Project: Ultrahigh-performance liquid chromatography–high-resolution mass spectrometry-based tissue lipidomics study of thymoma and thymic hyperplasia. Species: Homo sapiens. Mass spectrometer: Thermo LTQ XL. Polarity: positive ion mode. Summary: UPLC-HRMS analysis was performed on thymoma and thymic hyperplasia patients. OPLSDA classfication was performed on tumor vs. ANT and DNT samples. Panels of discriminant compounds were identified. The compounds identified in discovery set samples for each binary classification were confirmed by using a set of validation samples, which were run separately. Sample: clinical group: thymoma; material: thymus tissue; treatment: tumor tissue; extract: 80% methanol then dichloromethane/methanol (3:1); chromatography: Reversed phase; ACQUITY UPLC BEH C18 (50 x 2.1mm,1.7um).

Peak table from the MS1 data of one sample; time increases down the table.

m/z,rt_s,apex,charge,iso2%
856.714,910,2.6e4,1,-
886.748,910,2.0e4,-,-
880.714,911,5.8e4,1,12
132.102,912,1.3e5,-,-
668.617,912,1.9e4,1,-
104.070,912,1.2e4,-,-
407.332,913,5.7e4,-,-
431.411,913,2.2e4,-,-
250.956,914,2.8e4,-,-
642.602,915,3.0e4,-,-
171.149,915,7.9e4,-,-
684.613,915,6.1e4,1,8
812.654,916,4.7e4,1,-
679.707,916,1.8e4,1,-
712.645,916,1.5e4,-,-
846.291,917,2.7e4,1,52
932.790,917,2.2e4,-,-
643.606,917,1.4e4,-,-
934.807,918,1.2e4,-,-
436.341,919,1.8e4,-,-
757.572,919,1.3e4,1,-
887.751,919,1.2e4,-,-
764.676,920,6.1e4,1,-
676.659,920,2.8e4,1,-
930.773,920,1.6e4,-,-
836.733,920,1.4e4,-,-
1052.787,920,1.3e4,1,-
904.759,921,3.2e4,1,-
384.338,921,2.3e4,1,-
872.709,921,2.2e4,1,24
913.766,921,1.3e4,-,-
980.276,922,2.6e4,1,54
863.751,922,1.6e4,-,-
198.084,922,1.4e4,-,-
892.793,923,1.3e4,-,-
788.676,924,1.0e5,1,-
123.055,924,5.9e4,-,-
888.765,925,9.4e4,1,-
763.663,925,5.3e4,-,-
914.780,925,4.9e4,1,-
942.810,925,1.7e4,-,-
893.719,925,1.6e4,1,-
125.107,926,1.7e4,-,-
830.663,927,1.7e4,1,-
838.690,927,1.3e4,1,-
170.066,929,4.7e4,-,-
862.748,929,3.3e4,-,-
189.097,929,2.2e4,-,-
790.691,930,3.0e4,-,-
384.335,930,2.7e4,-,-
814.691,931,4.2e4,-,-
864.707,931,2.0e4,1,-
843.729,931,1.6e4,-,-
198.088,933,1.6e4,-,-
916.796,934,7.8e4,1,-
114.066,934,3.1e4,-,-
457.435,934,2.5e4,1,-
104.107,934,2.5e4,-,-
443.420,934,1.7e4,1,-
103.122,934,1.7e4,-,-
750.659,934,1.5e4,1,-
724.644,934,1.4e4,1,-
485.467,936,1.9e4,-,-
198.091,936,1.5e4,-,-
903.661,937,1.3e4,1,-
230.175,937,1.3e4,-,-
330.337,938,2.3e4,-,-
130.159,939,2.1e4,-,-
122.096,939,2.1e4,-,-
920.310,940,2.6e4,1,64
942.753,940,1.5e4,1,-
712.645,941,9.9e4,1,6
137.046,941,2.3e4,-,-
766.691,942,4.9e4,1,-
776.676,942,1.6e4,1,-
743.614,942,1.3e4,1,-
918.812,944,6.3e4,1,-
892.796,944,6.1e4,-,-
184.170,944,2.7e4,-,-
895.734,944,1.8e4,1,-
866.781,944,1.6e4,-,-
891.784,945,5.5e4,-,-
769.631,945,3.2e4,1,18
785.604,945,2.5e4,1,-
795.646,945,2.3e4,-,-
834.716,945,1.2e4,1,-
944.826,946,1.8e4,-,-
865.768,946,1.8e4,-,-
198.084,946,1.4e4,-,-
946.843,946,1.2e4,-,-
811.620,947,1.4e4,1,-
844.739,948,8.7e4,1,11
116.070,948,4.8e4,-,-
837.636,948,2.0e4,1,-
214.090,950,2.1e4,-,-
821.661,950,1.8e4,1,18
945.829,950,1.3e4,-,-
866.723,951,4.3e4,1,8
864.765,951,3.8e4,-,-
840.707,951,3.2e4,-,-
890.781,952,1.1e5,-,-
753.678,952,1.4e4,-,-
847.679,953,1.5e4,1,-
873.693,953,1.4e4,-,-
863.652,953,1.4e4,1,-
198.089,953,1.3e4,-,-
892.739,954,7.3e4,1,-
885.672,956,4.1e4,-,-
752.675,956,2.7e4,-,-
918.755,957,8.1e4,1,-
923.788,957,5.9e4,1,-
899.709,957,3.8e4,1,-
994.329,957,2.9e4,-,-
996.328,957,2.8e4,1,-
915.683,957,2.7e4,1,24
901.645,957,2.1e4,1,-
778.691,958,3.9e4,-,-
972.799,958,2.9e4,1,35
221.060,958,1.9e4,-,-
198.090,958,1.5e4,-,-
965.697,958,1.2e4,1,-
174.160,960,1.2e5,-,-
802.764,960,3.6e4,1,17
910.755,960,3.6e4,-,-
995.329,960,2.9e4,-,-
886.675,960,2.4e4,1,-
968.769,960,1.9e4,1,-
994.785,961,1.6e4,1,-
889.667,961,1.3e4,-,-
116.143,962,6.3e4,-,-
895.813,964,1.3e4,-,-
771.647,964,2.3e4,1,-
384.335,965,3.1e4,1,-
218.139,965,1.7e4,-,-
856.738,966,3.8e4,-,-
797.662,966,2.9e4,1,-
830.722,966,2.3e4,-,-
813.635,966,2.1e4,1,-
906.753,966,1.2e4,1,-
847.757,967,1.2e5,1,-
823.678,967,3.5e4,1,-
839.652,967,2.9e4,1,21
804.707,967,2.7e4,1,-
779.694,967,2.2e4,-,-
970.784,968,3.7e4,1,-
599.502,968,1.6e4,-,-
920.826,969,3.3e4,1,-
821.728,969,2.5e4,-,-
795.714,969,2.3e4,-,-
199.959,969,2.1e4,-,-
857.741,969,1.8e4,-,-
883.757,969,1.3e4,-,-
873.773,970,1.1e5,1,-
786.601,970,1.7e4,-,-
849.693,971,3.1e4,1,24
831.726,971,1.5e4,-,-
893.800,972,3.7e4,1,-
865.667,972,3.5e4,1,-
754.691,972,3.1e4,1,18
894.779,972,1.7e4,-,-
940.794,972,1.3e4,-,-
897.805,973,3.6e4,-,-
871.789,973,2.5e4,-,-
199.962,973,2.3e4,-,-
1070.347,973,2.0e4,-,-
844.701,973,1.9e4,1,-
338.327,973,1.7e4,-,-
224.196,973,1.3e4,-,-
121.119,973,1.3e4,-,-
901.792,973,1.2e4,-,-
917.699,974,8.5e4,1,-
901.724,974,7.1e4,1,19
891.683,974,4.3e4,1,28
897.735,974,3.2e4,-,-
1068.348,974,2.0e4,-,-
898.751,974,1.5e4,-,-
938.790,974,1.2e4,-,-
972.801,975,2.6e4,-,-
951.739,975,1.5e4,-,-
867.784,975,1.4e4,-,-
102.310,975,1.2e5,-,-
102.421,975,7.6e4,3,-
105.200,975,7.0e4,-,-
875.709,975,5.9e4,1,-
105.312,975,4.3e4,-,-
870.788,975,3.9e4,-,-
384.336,975,3.5e4,-,-
941.698,975,2.1e4,1,-
896.854,975,1.4e4,1,-
870.835,975,1.4e4,-,-
1071.347,975,1.2e4,-,-
102.091,976,1.2e5,-,-
780.708,976,1.1e5,1,10
925.723,976,1.4e4,1,-
388.393,976,1.3e4,-,-
804.780,977,4.6e4,1,-
974.816,977,4.6e4,1,-
768.688,977,2.3e4,1,-
1069.347,977,2.0e4,-,-
973.803,977,1.8e4,-,-
714.618,978,2.9e4,1,-
896.838,978,1.8e4,1,-
872.788,978,1.8e4,-,-
384.365,978,1.6e4,-,-
871.730,978,1.6e4,-,-
967.713,978,1.4e4,-,-
896.705,978,1.3e4,1,-
870.819,978,1.3e4,-,-
199.958,979,1.3e4,-,-
897.744,980,1.9e4,-,-
384.339,981,3.1e4,1,-
163.228,982,1.2e5,-,-
105.424,982,2.8e4,-,-
429.368,982,1.6e4,-,-
102.533,983,1.0e5,-,-
163.339,983,8.3e4,-,-
102.645,983,5.8e4,-,-
908.769,983,2.8e4,1,-
911.788,983,1.7e4,1,-
977.835,983,1.6e4,-,-
943.715,983,1.5e4,1,-
166.118,984,2.2e4,-,-
927.740,984,1.7e4,1,-
934.784,985,2.0e4,1,-
120.044,985,1.4e4,-,-
824.763,985,1.2e4,-,-
768.707,985,9.1e4,1,-
825.694,985,4.0e4,-,-
841.668,985,2.9e4,1,-
1144.369,985,1.8e4,-,-
815.652,985,1.3e4,1,-
799.677,985,1.2e4,-,-
851.709,986,7.6e4,1,14
867.684,986,6.1e4,1,-
384.356,986,3.6e4,-,-
1187.054,986,1.6e4,1,-
876.792,987,4.3e4,-,-
847.734,987,3.3e4,1,-
211.692,987,1.5e4,-,-
899.731,988,3.1e4,-,-
826.698,988,2.5e4,-,-
895.706,989,3.4e4,-,-
820.703,989,2.5e4,-,-
881.757,989,2.0e4,-,-
1142.367,989,1.9e4,1,-
940.830,989,1.4e4,-,-
199.965,990,3.8e4,-,-
218.196,990,3.7e4,-,-
338.330,990,3.4e4,-,-
873.688,990,3.2e4,1,-
224.699,990,3.1e4,2,-
855.738,990,2.1e4,-,-
218.446,990,2.1e4,-,-
799.850,990,1.8e4,-,-
224.950,990,1.7e4,-,-
929.821,990,1.6e4,-,-
846.639,990,1.4e4,-,-
914.790,990,1.3e4,-,-
872.532,990,1.2e4,3,-
198.087,991,5.7e4,-,-
873.722,991,4.9e4,-,-
903.809,991,2.7e4,-,-
910.784,991,2.6e4,-,-
199.967,991,2.0e4,-,-
167.013,991,1.3e4,-,-
903.739,992,1.2e5,1,-
198.089,992,4.7e4,-,-
848.788,992,2.5e4,-,-
916.795,992,2.2e4,-,-
872.583,992,1.7e4,3,-
872.973,992,1.6e4,-,-
872.954,992,1.5e4,-,-
940.806,992,1.5e4,1,-
102.533,993,9.8e4,-,-
102.645,993,5.0e4,-,-
199.963,993,3.4e4,-,-
105.424,993,3.1e4,-,-
846.718,993,2.8e4,-,-
898.876,993,2.4e4,-,-
898.728,993,4.2e4,-,-
942.810,993,2.1e4,-,-
846.703,993,1.6e4,-,-
943.715,993,1.4e4,1,-
873.841,994,3.0e4,-,-
899.858,994,2.2e4,-,-
384.331,994,1.6e4,-,-
966.241,994,1.4e4,-,-
938.816,994,1.3e4,-,-
384.368,994,1.2e4,-,-
873.743,995,4.9e4,-,-
899.756,995,4.4e4,-,-
863.779,996,1.4e4,-,-
899.877,996,1.3e4,-,-
914.816,998,2.9e4,1,-
898.729,998,1.9e4,-,-
782.723,999,6.9e4,1,20
912.799,999,5.4e4,1,-
102.757,1000,9.1e4,-,-
102.869,1000,4.8e4,-,-
163.003,1000,3.4e4,-,-
936.800,1000,1.9e4,1,-
945.730,1000,1.6e4,1,-
976.831,1001,3.8e4,1,-
929.754,1001,1.7e4,-,-
760.585,1001,1.5e4,-,-
218.139,1002,1.6e4,-,-
828.714,1003,1.6e4,-,-
796.739,1004,9.8e4,-,-
853.725,1004,6.4e4,-,-
874.875,1005,8.2e4,1,25
906.757,1005,6.9e4,-,-
900.740,1005,5.3e4,1,-
874.922,1005,4.2e4,1,-
900.703,1005,3.9e4,1,-
874.667,1005,3.5e4,1,-
869.701,1005,3.2e4,1,-
900.918,1005,2.9e4,1,-
338.333,1005,2.8e4,-,-
900.942,1005,2.5e4,-,-
843.684,1005,2.3e4,-,-
900.670,1005,2.3e4,-,-
865.762,1005,1.4e4,-,-
857.757,1005,1.3e4,-,-
384.374,1005,1.2e4,-,-
895.714,1006,1.2e5,1,-
283.742,1006,7.6e4,-,-
199.961,1006,3.7e4,-,-
218.950,1006,3.1e4,-,-
874.568,1006,2.3e4,3,-
901.685,1006,2.0e4,-,-
956.862,1006,1.3e4,-,-
858.764,1006,1.3e4,-,-
383.335,1006,1.2e4,-,-
122.096,1006,1.2e4,-,-
198.086,1007,6.2e4,-,-
875.712,1007,4.4e4,1,-
225.203,1007,3.5e4,-,-
849.732,1007,2.9e4,-,-
429.455,1007,2.8e4,-,-
875.911,1007,2.3e4,-,-
338.335,1007,2.3e4,-,-
799.837,1007,2.1e4,-,-
849.830,1007,2.0e4,-,-
875.053,1007,1.9e4,-,-
212.196,1007,1.7e4,-,-
199.956,1007,1.5e4,-,-
218.825,1007,1.3e4,-,-
221.916,1007,1.3e4,-,-
880.743,1008,1.1e5,-,-
848.747,1008,9.7e4,1,-
218.700,1008,5.5e4,2,-
849.805,1008,5.2e4,1,-
199.959,1008,4.1e4,-,-
338.328,1008,2.3e4,-,-
944.826,1008,2.0e4,1,-
966.267,1008,1.9e4,-,-
225.454,1008,1.9e4,-,-
942.823,1008,1.8e4,-,-
875.605,1008,1.6e4,3,-
121.120,1008,1.6e4,-,-
359.371,1008,1.5e4,-,-
198.167,1008,1.3e4,-,-
384.325,1008,1.3e4,-,-
901.777,1009,9.2e4,1,-
1045.852,1009,2.5e4,-,-
273.494,1009,2.2e4,-,-
976.830,1009,1.8e4,-,-
618.415,1009,1.8e4,-,-
856.775,1009,1.7e4,-,-
901.904,1009,1.6e4,-,-
900.636,1009,1.4e4,3,-
315.519,1009,1.4e4,-,-
241.570,1009,1.2e4,-,-
921.729,1009,1.0e5,1,-
797.742,1009,5.4e4,1,-
854.729,1009,4.3e4,-,-
905.825,1009,3.6e4,-,-
900.952,1009,2.0e4,-,-
916.807,1009,1.9e4,-,-
874.617,1009,1.7e4,-,-
339.333,1009,1.6e4,-,-
198.005,1009,1.3e4,-,-
905.754,1010,1.2e5,-,-
848.827,1010,1.9e4,-,-
827.710,1010,1.8e4,-,-
875.945,1010,1.7e4,-,-
942.847,1010,1.5e4,-,-
919.813,1010,1.3e4,-,-
577.487,1010,1.2e4,-,-
901.845,1011,8.2e4,-,-
901.766,1011,6.0e4,-,-
384.357,1011,4.8e4,-,-
102.981,1011,3.1e4,-,-
848.713,1011,1.7e4,-,-
100.092,1011,1.4e4,-,-
875.027,1011,1.3e4,-,-
618.406,1011,1.3e4,-,-
876.852,1011,1.3e4,-,-
878.815,1012,3.5e4,-,-
384.338,1012,3.0e4,1,-
